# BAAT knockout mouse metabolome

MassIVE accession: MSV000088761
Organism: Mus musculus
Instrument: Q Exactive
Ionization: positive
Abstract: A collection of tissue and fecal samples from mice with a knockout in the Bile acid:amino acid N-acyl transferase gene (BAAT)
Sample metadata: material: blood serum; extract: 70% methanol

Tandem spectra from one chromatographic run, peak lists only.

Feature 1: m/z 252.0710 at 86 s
++++ (50-100%): 144.9613 / 116.9662
+++ (15-50%): 187.0088 / 229.0549
++ (4-15%): 80.9452

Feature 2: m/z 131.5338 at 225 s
++++ (50-100%): 86.0964
++ (4-15%): 97.0095 / 88.0042

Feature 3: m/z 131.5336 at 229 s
++++ (50-100%): 86.0964
++ (4-15%): 97.0096 / 88.0042

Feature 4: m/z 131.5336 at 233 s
++++ (50-100%): 86.0964
+++ (15-50%): 97.0096
++ (4-15%): 88.0042 / 69.0699

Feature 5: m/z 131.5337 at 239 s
++++ (50-100%): 86.0964
+++ (15-50%): 97.0096
++ (4-15%): 88.0043

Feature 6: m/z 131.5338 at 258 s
++++ (50-100%): 86.0964
+++ (15-50%): 97.0096 / 88.0042
++ (4-15%): 115.9642

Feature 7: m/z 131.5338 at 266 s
++++ (50-100%): 86.0964
+++ (15-50%): 97.0096 / 88.0042
++ (4-15%): 115.9641

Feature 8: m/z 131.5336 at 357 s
++++ (50-100%): 86.0964
+++ (15-50%): 97.0095 / 88.0042
++ (4-15%): 115.9642

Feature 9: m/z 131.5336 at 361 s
++++ (50-100%): 86.0964
+++ (15-50%): 97.0095 / 88.0042
++ (4-15%): 115.9642 / 106.0148

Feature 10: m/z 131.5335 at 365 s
++++ (50-100%): 86.0964
+++ (15-50%): 97.0095 / 88.0042
++ (4-15%): 115.9641 / 106.0148 / 69.0699

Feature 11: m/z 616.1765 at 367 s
++++ (50-100%): 616.1763 / 557.1633
+++ (15-50%): 498.1498 / 497.1427
++ (4-15%): 483.1258

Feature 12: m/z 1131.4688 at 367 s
++++ (50-100%): 616.1763
+++ (15-50%): 557.1633 / 498.1494
++ (4-15%): 497.1432

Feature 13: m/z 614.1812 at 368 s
++++ (50-100%): 614.1806
+++ (15-50%): 555.1680 / 496.1542
++ (4-15%): 495.1461 / 481.1313
+ (0-4%): 573.2192 / 572.2180 / 466.1062

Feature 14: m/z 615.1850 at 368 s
++++ (50-100%): 615.1838
+++ (15-50%): 496.1536 / 556.1705 / 557.1622 / 497.1553 / 555.1675 / 498.1493
++ (4-15%): 495.1470 / 574.2150 / 481.1312 / 482.1327 / 197.0810
+ (0-4%): 91.0626 / 483.1278 / 480.1228 / 573.2187 / 544.1814 / 467.1089

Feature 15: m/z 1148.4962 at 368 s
++++ (50-100%): 616.1765
+++ (15-50%): 557.1635 / 498.1498
++ (4-15%): 497.1408

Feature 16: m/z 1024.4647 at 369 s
++++ (50-100%): 616.1764
+++ (15-50%): 557.1633 / 498.1499
++ (4-15%): 497.1426

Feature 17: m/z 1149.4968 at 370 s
++++ (50-100%): 616.1761 / 617.1787
+++ (15-50%): 557.1635 / 498.1476 / 499.1530
++ (4-15%): 558.1651 / 497.1444 / 299.0903 / 659.1788

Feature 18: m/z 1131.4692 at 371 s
++++ (50-100%): 616.1764
+++ (15-50%): 557.1624 / 498.1507
++ (4-15%): 497.1428

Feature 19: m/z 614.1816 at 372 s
++++ (50-100%): 614.1802
+++ (15-50%): 555.1677 / 496.1548
++ (4-15%): 495.1473 / 572.2201 / 573.2180 / 481.1301
+ (0-4%): 197.0805 / 572.1442

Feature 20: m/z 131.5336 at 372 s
++++ (50-100%): 86.0964
+++ (15-50%): 97.0095 / 88.0042
++ (4-15%): 115.9641 / 106.0149 / 116.9721

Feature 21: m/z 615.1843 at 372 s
++++ (50-100%): 615.1825 / 557.1630
+++ (15-50%): 556.1698 / 555.1680 / 498.1504 / 497.1519 / 496.1525 / 574.2148
++ (4-15%): 495.1478 / 482.1295 / 573.2281 / 483.1302 / 481.1316 / 557.2421 / 544.1802 / 562.1926 / 197.0805 / 415.4396

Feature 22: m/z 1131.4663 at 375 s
++++ (50-100%): 616.1768
+++ (15-50%): 498.1498 / 557.1623
++ (4-15%): 497.1413

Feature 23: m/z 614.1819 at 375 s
++++ (50-100%): 614.1803
+++ (15-50%): 555.1679 / 496.1557 / 572.2200
++ (4-15%): 573.2192 / 495.1465 / 481.1307 / 462.2665
+ (0-4%): 572.1431 / 126.0219 / 576.3071 / 429.4251 / 361.7206 / 151.0777 / 198.9182

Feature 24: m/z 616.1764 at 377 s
++++ (50-100%): 616.1763
+++ (15-50%): 557.1631 / 498.1497 / 497.1421
++ (4-15%): 483.1258
+ (0-4%): 482.1191 / 91.0699

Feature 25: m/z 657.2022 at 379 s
++++ (50-100%): 616.1761
+++ (15-50%): 557.1631 / 498.1496
++ (4-15%): 497.1422 / 483.1280

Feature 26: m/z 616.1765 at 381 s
++++ (50-100%): 616.1765
+++ (15-50%): 557.1628 / 498.1499
++ (4-15%): 497.1427 / 483.1256
+ (0-4%): 482.1164

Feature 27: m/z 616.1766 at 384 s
++++ (50-100%): 616.1762
+++ (15-50%): 557.1632 / 498.1499 / 497.1425
++ (4-15%): 483.1266
+ (0-4%): 575.2175 / 574.2168 / 482.1207

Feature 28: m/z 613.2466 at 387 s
++++ (50-100%): 572.2177
++ (4-15%): 516.1710 / 536.1979 / 335.1289 / 554.2055 / 409.1689 / 140.9135 / 53.0217

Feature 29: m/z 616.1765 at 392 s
++++ (50-100%): 616.1763 / 557.1630
+++ (15-50%): 498.1500 / 497.1431
++ (4-15%): 483.1267 / 574.2169 / 575.2151
+ (0-4%): 545.1779 / 468.1056 / 482.1206

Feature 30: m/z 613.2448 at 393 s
++++ (50-100%): 572.2188
+++ (15-50%): 554.2057
++ (4-15%): 536.1923 / 516.1683 / 335.1299 / 333.1171 / 203.9260 / 220.1956 / 378.3013 / 210.8391 / 167.1508

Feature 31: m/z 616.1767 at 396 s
++++ (50-100%): 616.1761
+++ (15-50%): 557.1635 / 498.1506
++ (4-15%): 497.1433 / 574.2141 / 483.1287 / 575.2188
+ (0-4%): 544.1849 / 545.1851 / 468.1054 / 434.4547 / 563.1781 / 92.0458

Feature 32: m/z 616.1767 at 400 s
++++ (50-100%): 616.1760
+++ (15-50%): 557.1625 / 498.1503
++ (4-15%): 574.2169 / 575.2172 / 497.1440 / 544.1807 / 483.1254 / 495.1840
+ (0-4%): 491.3411 / 416.1108

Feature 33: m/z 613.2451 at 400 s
++++ (50-100%): 572.2172
+++ (15-50%): 554.2111
++ (4-15%): 536.1965 / 516.1697 / 337.1474 / 351.1275 / 217.9640 / 355.1544 / 206.9471 / 89.9489

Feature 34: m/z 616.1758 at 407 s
++++ (50-100%): 616.1762
+++ (15-50%): 557.1623 / 498.1512 / 575.2143
++ (4-15%): 574.2164 / 497.1427 / 388.6692 / 180.0075 / 50.9998

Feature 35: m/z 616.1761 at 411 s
++++ (50-100%): 616.1759
+++ (15-50%): 557.1634 / 498.1509
++ (4-15%): 575.2147 / 574.2159 / 390.2346 / 497.1433 / 162.9087 / 230.8716 / 260.9318 / 142.8794 / 130.9327 / 103.0683

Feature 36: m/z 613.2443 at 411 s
++++ (50-100%): 572.2186
++ (4-15%): 554.2101 / 536.2004 / 516.1686 / 533.5475 / 245.0457 / 95.9305 / 57.9233 / 59.9867

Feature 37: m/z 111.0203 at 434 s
++++ (50-100%): 97.0096 / 88.0042
+++ (15-50%): 106.0149
++ (4-15%): 91.0698 / 87.0043 / 94.0290 / 83.0607 / 57.9353

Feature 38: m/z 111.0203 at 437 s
++++ (50-100%): 97.0096 / 88.0043
++ (4-15%): 106.0148 / 93.0447 / 94.0288 / 83.0605 / 87.0043 / 57.9351

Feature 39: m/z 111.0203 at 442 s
++++ (50-100%): 97.0096 / 88.0043
++ (4-15%): 106.0153 / 83.0605 / 93.0455 / 87.0043

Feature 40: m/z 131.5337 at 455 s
++++ (50-100%): 86.0964 / 97.0096 / 88.0042
+++ (15-50%): 115.9642
++ (4-15%): 106.0149 / 116.9719

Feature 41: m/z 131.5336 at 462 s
++++ (50-100%): 86.0964 / 97.0096 / 88.0042
++ (4-15%): 115.9641 / 116.9720 / 106.0150

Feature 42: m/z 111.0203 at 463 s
++++ (50-100%): 97.0096 / 88.0042
++ (4-15%): 106.0148 / 83.0603

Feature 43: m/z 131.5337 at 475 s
++++ (50-100%): 86.0964 / 97.0096 / 88.0042
+++ (15-50%): 115.9641
++ (4-15%): 106.0150 / 116.9723

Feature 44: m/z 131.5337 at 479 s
++++ (50-100%): 86.0964 / 97.0096
+++ (15-50%): 88.0043
++ (4-15%): 115.9641 / 106.0147 / 116.9721 / 90.0550

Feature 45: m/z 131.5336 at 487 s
++++ (50-100%): 86.0964
+++ (15-50%): 97.0096 / 88.0042
++ (4-15%): 115.9641 / 106.0150 / 90.0552 / 69.0698

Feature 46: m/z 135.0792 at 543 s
++++ (50-100%): 93.0447 / 94.0526 / 135.0791
++ (4-15%): 84.0319 / 74.9300

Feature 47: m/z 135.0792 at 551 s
++++ (50-100%): 93.0447 / 135.0792 / 94.0525
++ (4-15%): 84.0318 / 95.0604

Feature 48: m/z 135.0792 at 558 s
++++ (50-100%): 93.0448 / 135.0791 / 94.0526
++ (4-15%): 84.0318 / 83.0239

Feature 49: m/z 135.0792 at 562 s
++++ (50-100%): 93.0448 / 135.0792 / 94.0526
+++ (15-50%): 84.0318

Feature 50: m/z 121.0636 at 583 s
++++ (50-100%): 81.0447 / 121.0636
++ (4-15%): 80.0368 / 108.9592
